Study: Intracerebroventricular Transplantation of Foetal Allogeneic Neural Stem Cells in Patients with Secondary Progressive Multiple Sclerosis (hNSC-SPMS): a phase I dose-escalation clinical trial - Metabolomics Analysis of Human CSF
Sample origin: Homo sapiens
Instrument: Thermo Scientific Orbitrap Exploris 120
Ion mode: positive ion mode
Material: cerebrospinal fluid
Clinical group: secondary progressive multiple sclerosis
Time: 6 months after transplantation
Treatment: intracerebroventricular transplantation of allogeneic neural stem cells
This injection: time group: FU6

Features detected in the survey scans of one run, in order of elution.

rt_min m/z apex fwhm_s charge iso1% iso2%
3.69 118.1228 6.5e4 3 - - -
3.70 112.1122 4.3e4 9 - - -
3.70 308.0256 2.1e5 4 - - -
3.70 790.2463 1.5e5 4 1 56 -
3.70 225.0605 1.2e5 2 - - -
3.70 747.1919 1.1e5 4 - - -
3.70 828.2434 8.9e4 2 - - -
3.70 250.0558 6.2e4 2 - - -
3.71 849.1756 6.5e5 4 - - -
3.71 503.1080 5.7e5 4 - - -
3.71 299.0618 4.6e5 4 - - -
3.71 725.1632 4.2e5 4 1 52 38
3.71 429.0888 4.1e5 4 - - -
3.71 322.0778 2.8e5 4 - - -
3.71 765.1595 2.5e5 4 - - -
3.71 535.1703 2.5e5 4 - - -
3.71 382.0445 2.4e5 3 - - -
3.71 359.0285 1.8e5 4 - - -
3.71 431.0860 1.1e5 1 - - -
3.71 542.1213 9.7e4 7 - - -
3.71 917.1645 5.2e5 5 - - -
3.71 389.1118 4.2e5 4 1 28 -
3.71 807.1653 3.7e5 4 - - -
3.71 919.1609 2.7e5 4 1 73 -
3.71 767.1609 2.4e5 4 1 77 35
3.71 298.0820 1.5e5 3 - - -
3.71 871.1581 1.5e5 4 - - -
3.71 752.1438 9.6e4 2 - - -
3.71 751.1424 9.6e4 4 - - -
3.71 448.1171 7.8e4 1 - - -
3.72 746.1893 3.0e5 3 - - -
3.72 281.0514 1.6e5 4 - - -
3.72 299.0795 1.1e5 4 - - -
3.72 753.1366 6.8e4 2 - - -
3.72 504.1079 2.6e5 3 - - -
3.72 572.1864 1.7e5 2 - - -
3.72 224.0633 1.6e5 3 - - -
3.72 597.2239 1.2e5 2 - - -
3.72 809.2611 1.0e5 5 - - -
3.72 301.0586 7.4e4 1 - - -
3.72 374.0984 7.2e4 4 - - -
3.73 67.0416 1.3e5 3 - - -
3.73 82.0482 6.9e4 8 - - -
3.73 766.1652 2.8e5 4 1 75 -
3.73 190.0713 5.9e4 4 - - -
3.74 745.1911 6.7e5 4 - - -
3.74 918.1656 4.5e5 4 - - -
3.74 850.1746 4.0e5 4 1 85 48
3.74 248.0589 3.8e5 4 - - -
3.74 373.0981 3.5e5 4 - - -
3.74 808.1692 2.2e5 4 - - -
3.74 505.1051 1.7e5 3 - - -
3.74 430.0886 1.3e5 4 - - -
3.74 300.0612 1.2e5 3 - - -
3.74 873.1550 1.1e5 2 - - -
3.74 391.1087 7.6e4 4 - - -
3.74 669.1566 4.8e5 2 1 69 56
3.74 594.1594 1.2e5 3 - - -
3.74 732.2230 1.1e5 2 1 54 -
3.74 921.1628 1.0e5 2 - - -
3.74 745.1530 9.3e4 2 - - -
3.74 415.0370 9.0e4 1 - - -
3.74 373.1048 7.1e4 6 - - -
3.74 704.1926 6.5e5 2 1 53 61
3.74 853.1711 1.1e5 4 - - -
3.75 780.1916 3.2e5 1 - - -
3.75 75.0998 9.0e4 5 - - -
3.75 807.2620 5.6e5 5 1 41 -
3.75 174.1277 1.7e5 24 - - -
3.75 229.1410 8.4e4 4 - - -
3.76 83.0605 6.0e5 1 - - -
3.76 87.0918 3.6e5 1 - - -
3.76 101.0711 3.1e5 2 - - -
3.76 406.9523 5.0e4 2 - - -
3.76 666.8150 4.7e4 1 - - -
3.76 541.1213 2.1e5 2 - - -
3.76 88.0758 1.1e5 2 - - -
3.76 474.9402 7.8e4 3 - - -
3.76 131.5336 7.1e4 1 - - -
3.76 293.2087 6.9e4 2 - - -
3.77 69.0447 3.5e5 3 - - -
3.77 536.1653 2.8e5 3 - - -
3.77 590.2674 1.9e5 2 1 39 -
3.77 270.9777 1.7e5 2 - - -
3.77 217.1047 1.0e5 5 - - -
3.77 326.8769 8.5e4 1 - - -
3.77 291.1931 7.4e4 2 - - -
3.77 184.8889 7.2e4 2 - - -
3.77 388.8511 6.8e4 1 - - -
3.77 267.9781 6.1e4 1 - - -
3.77 676.8646 3.6e5 2 - - -
3.77 610.1847 3.3e5 2 1 38 29
3.77 624.8477 2.8e5 1 - - -
3.77 411.0939 2.5e5 2 - - -
3.77 760.8234 2.4e5 1 - - -
3.77 141.1023 1.9e5 3 - - -
3.77 812.8390 1.2e5 2 - - -
3.77 656.2259 9.9e4 2 - - -
3.77 598.8485 9.6e4 2 - - -
3.77 383.2042 9.2e4 4 - - -
3.77 582.2076 7.3e4 2 - - -
3.77 319.2244 7.3e4 2 - - -
3.77 132.0033 7.1e4 1 - - -
3.77 845.1111 6.3e4 2 - - -
3.77 703.2143 6.2e4 3 - - -
3.77 668.8696 5.9e4 1 - - -
3.77 841.1540 5.2e4 2 - - -
3.77 467.1020 4.8e4 2 - - -
3.77 767.1366 4.7e4 2 - - -
3.77 307.1880 4.4e4 1 - - -
3.78 216.9227 7.7e5 2 - - -
3.78 420.8851 5.8e5 1 - - -
3.78 707.1699 5.4e5 3 1 53 43
3.78 488.8726 5.3e5 1 - - -
3.78 744.8530 5.2e5 2 1 9 -
3.78 352.8976 4.1e5 1 - - -
3.78 556.8602 4.1e5 2 - - -
3.78 872.8317 3.1e5 1 - - -
3.78 828.8111 3.0e5 1 - - -
3.78 692.8345 2.7e5 2 - - -
3.78 218.9197 2.7e5 1 - - -
3.78 880.8263 2.4e5 2 - - -
3.78 135.0029 2.3e5 2 - - -
3.78 893.8277 1.8e5 1 - - -
3.78 490.8693 1.8e5 2 - - -
3.78 354.8947 1.6e5 2 - - -
3.78 284.9101 1.4e5 1 - - -
3.78 422.8821 1.4e5 2 - - -
3.78 105.0425 1.3e5 3 - - -
3.78 927.8191 1.2e5 1 2 73 -
3.78 558.8569 1.2e5 2 - - -
3.78 846.8331 1.0e5 1 - - -
3.78 367.2456 9.9e4 2 - - -
3.78 694.8318 9.5e4 1 - - -
3.78 856.2094 8.0e4 1 - - -
3.78 626.8449 7.2e4 1 - - -
3.78 935.8066 6.3e4 1 - - -
3.78 778.8453 6.3e4 2 - - -
3.78 974.8145 3.1e5 2 - - -
3.78 804.8450 2.6e5 2 - - -
3.78 736.8576 1.9e5 1 - - -
3.78 948.8141 1.6e5 2 - - -
3.78 757.8506 1.2e5 1 - - -
3.78 896.7971 1.2e5 1 - - -
3.78 261.1309 1.1e5 6 - - -
3.78 818.2580 1.0e5 2 - - -
3.78 277.9102 8.8e4 2 - - -
3.78 353.2662 8.7e4 2 - - -
3.78 693.1172 8.6e4 2 - - -
3.78 365.1936 7.7e4 2 - - -
3.78 723.8585 7.3e4 1 - - -
3.78 737.3604 3.9e4 1 - - -
3.79 103.9554 4.5e5 1 - - -
3.79 88.1122 3.5e5 2 - - -
3.79 521.1184 2.9e5 4 - - -
3.79 945.2001 2.4e5 1 1 72 76
3.79 522.1190 1.6e5 2 - - -
3.79 127.0867 9.9e4 3 - - -
3.79 523.1159 8.7e4 1 - - -
3.79 782.5678 8.6e4 2 - - -
3.79 833.6508 8.3e4 2 - - -
3.79 440.8693 6.9e5 1 - - -
3.79 230.1400 6.7e5 1 - - -
3.79 649.1247 6.4e5 1 1 44 41
3.79 105.9538 5.2e5 1 - - -
3.79 508.8568 4.9e5 1 - - -
3.79 124.0870 4.3e5 4 - - -
3.79 130.1591 4.3e5 1 - - -
3.79 165.1135 3.3e5 1 - - -
3.79 145.9794 3.2e5 1 - - -
3.79 116.1435 2.9e5 1 - - -
3.79 213.1418 2.9e5 1 - - -
3.79 630.1926 2.7e5 11 - - -
3.79 575.1057 2.3e5 1 - - -
3.79 158.0964 1.8e5 1 - - -
3.79 147.9773 1.8e5 1 - - -
3.79 242.9255 1.7e5 1 - - -
3.79 259.1637 1.5e5 1 - - -
3.79 668.1780 1.1e5 2 - - -
3.79 283.2631 6.0e4 2 - - -
3.79 113.0711 6.4e5 4 - - -
3.79 209.9461 5.6e5 2 - - -
3.79 450.8246 4.1e5 1 - - -
3.79 357.8768 2.5e5 1 - - -
3.79 83.0605 2.4e5 12 - - -
3.79 224.9885 2.3e5 7 - - -
3.79 168.9195 2.3e5 1 - - -
3.80 185.9834 7.8e5 1 - - -
3.80 143.9589 7.6e5 1 - - -
3.80 407.0661 7.1e5 2 2 68 -
3.80 408.0656 6.7e5 2 2 54 -
3.80 94.5457 5.6e5 2 - - -
3.80 123.0405 4.3e5 1 - - -
3.80 101.0119 3.7e5 2 - - -
3.80 354.9321 3.7e5 2 - - -
3.80 131.0344 3.4e5 2 - - -
3.80 332.9112 3.2e5 2 - - -
3.80 291.8848 3.0e5 2 - - -
3.80 355.8763 3.0e5 2 - - -
3.80 211.0105 2.9e5 2 - - -
